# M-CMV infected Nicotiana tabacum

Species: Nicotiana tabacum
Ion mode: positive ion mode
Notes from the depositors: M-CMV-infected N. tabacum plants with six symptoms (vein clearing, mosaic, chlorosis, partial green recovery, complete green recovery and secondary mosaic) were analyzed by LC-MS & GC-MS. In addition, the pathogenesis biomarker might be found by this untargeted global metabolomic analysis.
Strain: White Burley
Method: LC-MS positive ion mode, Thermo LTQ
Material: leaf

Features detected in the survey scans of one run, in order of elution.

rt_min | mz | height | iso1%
3.24 | 291.3 | 1.7e4 | -
3.24 | 421.6 | 1.2e4 | -
3.24 | 346.3 | 1.1e4 | -
3.25 | 397.1 | 3.0e4 | -
3.25 | 295.3 | 2.6e4 | -
3.25 | 422.2 | 2.1e4 | -
3.25 | 427.4 | 1.2e4 | -
3.25 | 396.4 | 1.1e4 | -
3.26 | 807.5 | 4.8e4 | 49
3.26 | 386.1 | 4.3e4 | -
3.26 | 467.2 | 4.0e4 | 18
3.26 | 296.3 | 3.0e4 | -
3.26 | 567.5 | 1.4e4 | -
3.26 | 369.2 | 1.3e4 | -
3.26 | 440.6 | 1.0e4 | -
3.26 | 497.5 | 5.6e4 | 30
3.26 | 489.3 | 5.5e4 | 29
3.26 | 305.2 | 5.2e4 | -
3.26 | 466.8 | 3.9e4 | -
3.26 | 231.2 | 1.6e4 | -
3.26 | 368.2 | 1.0e4 | -
3.27 | 252.1 | 2.2e4 | -
3.27 | 352.2 | 1.1e4 | -
3.27 | 564.0 | 1.0e4 | -
3.28 | 423.3 | 2.7e4 | -
3.28 | 269.2 | 2.2e4 | -
3.28 | 491.6 | 2.2e4 | -
3.28 | 293.2 | 1.1e4 | -
3.29 | 240.1 | 5.1e4 | -
3.29 | 226.2 | 3.2e4 | -
3.29 | 540.1 | 2.1e4 | -
3.29 | 373.3 | 1.4e4 | -
3.29 | 411.3 | 1.3e4 | -
3.29 | 351.3 | 1.2e4 | -
3.29 | 222.2 | 1.1e4 | -
3.29 | 242.2 | 1.0e4 | -
3.29 | 268.2 | 5.7e4 | -
3.29 | 463.5 | 3.0e4 | 30
3.29 | 409.4 | 3.0e4 | 29
3.29 | 462.4 | 2.8e4 | -
3.29 | 241.1 | 2.7e4 | -
3.29 | 273.2 | 1.5e4 | -
3.29 | 908.6 | 1.3e4 | -
3.29 | 461.4 | 1.2e4 | -
3.29 | 341.3 | 1.2e4 | -
3.29 | 389.3 | 1.2e4 | -
3.29 | 438.2 | 1.0e4 | -
3.30 | 159.1 | 2.1e4 | -
3.30 | 644.4 | 1.3e4 | -
3.30 | 387.2 | 1.3e4 | -
3.30 | 119.0 | 1.3e4 | -
3.30 | 439.2 | 1.2e4 | -
3.30 | 329.4 | 1.1e4 | -
3.30 | 458.2 | 1.1e4 | -
3.30 | 510.2 | 1.1e4 | -
3.31 | 403.4 | 1.2e4 | -
3.31 | 568.3 | 1.0e4 | -
3.31 | 448.2 | 1.0e4 | -
3.31 | 590.4 | 2.0e4 | 36
3.32 | 225.2 | 3.4e4 | -
3.32 | 276.3 | 1.5e4 | -
3.32 | 442.1 | 1.4e4 | 43
3.32 | 247.2 | 1.0e4 | -
3.32 | 286.2 | 1.0e4 | -
3.33 | 406.2 | 3.7e4 | 34
3.33 | 523.5 | 3.0e4 | 28
3.33 | 676.8 | 2.5e4 | -
3.33 | 105.1 | 2.2e4 | -
3.33 | 700.0 | 1.8e4 | -
3.33 | 294.3 | 1.2e4 | -
3.33 | 698.5 | 1.1e4 | -
3.33 | 699.1 | 1.1e4 | -
3.33 | 446.1 | 1.1e4 | -
3.33 | 622.6 | 2.8e4 | -
3.33 | 694.4 | 1.4e4 | -
3.33 | 408.3 | 1.1e4 | -
3.33 | 693.6 | 1.0e4 | -
3.33 | 709.8 | 1.0e4 | -
3.34 | 555.2 | 1.3e4 | -
3.35 | 307.3 | 4.1e4 | 25
3.35 | 710.5 | 3.7e4 | 46
3.35 | 697.3 | 1.1e4 | -
3.36 | 726.4 | 6.2e4 | 41
3.36 | 703.8 | 4.4e4 | -
3.36 | 686.3 | 3.7e4 | -
3.36 | 837.7 | 1.6e4 | 49
3.36 | 741.5 | 1.3e4 | -
3.36 | 703.5 | 2.6e4 | -
3.36 | 223.2 | 1.7e4 | -
3.36 | 315.2 | 1.5e4 | -
3.37 | 387.1 | 2.8e4 | -
3.37 | 129.1 | 2.0e4 | -
3.37 | 215.2 | 1.9e4 | -
3.37 | 520.2 | 1.7e4 | -
3.37 | 295.5 | 1.2e4 | -
3.38 | 273.3 | 1.7e4 | -
3.38 | 427.4 | 1.1e4 | -
3.38 | 268.2 | 5.1e4 | -
3.38 | 564.5 | 3.9e4 | 26
3.38 | 372.3 | 1.3e4 | -
